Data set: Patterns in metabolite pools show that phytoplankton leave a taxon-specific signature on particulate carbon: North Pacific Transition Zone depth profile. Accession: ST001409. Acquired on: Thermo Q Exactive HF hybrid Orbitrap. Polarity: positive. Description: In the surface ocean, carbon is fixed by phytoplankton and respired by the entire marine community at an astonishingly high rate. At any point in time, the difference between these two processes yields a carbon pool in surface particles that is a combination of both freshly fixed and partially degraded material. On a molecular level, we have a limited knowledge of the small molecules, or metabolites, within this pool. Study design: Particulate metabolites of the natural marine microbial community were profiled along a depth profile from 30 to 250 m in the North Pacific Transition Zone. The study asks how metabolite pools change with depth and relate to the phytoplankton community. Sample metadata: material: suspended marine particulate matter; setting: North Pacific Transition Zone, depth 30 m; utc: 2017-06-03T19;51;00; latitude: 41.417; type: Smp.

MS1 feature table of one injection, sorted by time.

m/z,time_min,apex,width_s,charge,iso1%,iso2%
176.093,6.58,4.4e4,7,-,-,-
167.154,6.59,8.2e4,55,-,-,-
154.072,6.59,6.4e4,18,-,-,-
247.167,6.61,1.8e5,79,-,-,-
230.059,6.61,1.7e5,19,-,-,-
207.018,6.61,6.4e4,57,-,-,-
284.197,6.61,5.9e4,48,-,-,-
256.300,6.61,5.1e4,34,-,-,-
429.005,6.62,4.1e5,13,-,-,-
364.136,6.62,3.1e5,15,1,20,-
416.987,6.62,8.3e4,10,-,-,-
382.200,6.62,8.1e4,11,-,-,-
243.134,6.62,6.7e4,50,-,-,-
94.040,6.62,6.6e4,15,-,-,-
431.003,6.64,1.9e5,14,-,-,-
414.989,6.64,1.3e5,14,-,-,-
384.221,6.64,1.1e5,60,-,-,-
413.161,6.64,9.4e4,5,-,-,-
258.145,6.64,5.1e4,8,-,-,-
302.143,6.65,1.4e5,21,-,-,-
352.047,6.65,1.4e5,27,-,-,-
517.938,6.65,1.3e5,7,-,-,-
307.186,6.65,1.3e5,9,-,-,-
358.888,6.65,7.3e4,8,-,-,-
227.532,6.65,6.6e4,21,-,-,-
356.889,6.65,6.0e4,4,-,-,-
413.410,6.65,5.6e4,5,-,-,-
259.255,6.65,5.1e4,5,-,-,-
85.085,6.67,9.8e4,58,-,-,-
519.936,6.67,8.6e4,8,-,-,-
580.988,6.68,2.1e5,9,-,-,-
713.027,6.68,1.5e5,23,-,-,-
602.205,6.68,7.2e4,12,-,-,-
578.990,6.70,2.4e5,18,-,-,-
326.056,6.71,4.0e5,31,-,-,-
117.103,6.71,4.0e5,28,-,-,-
553.978,6.71,9.9e4,7,-,-,-
270.121,6.71,9.4e4,17,-,-,-
105.043,6.71,7.4e4,64,-,-,-
374.113,6.72,1.0e5,15,-,-,-
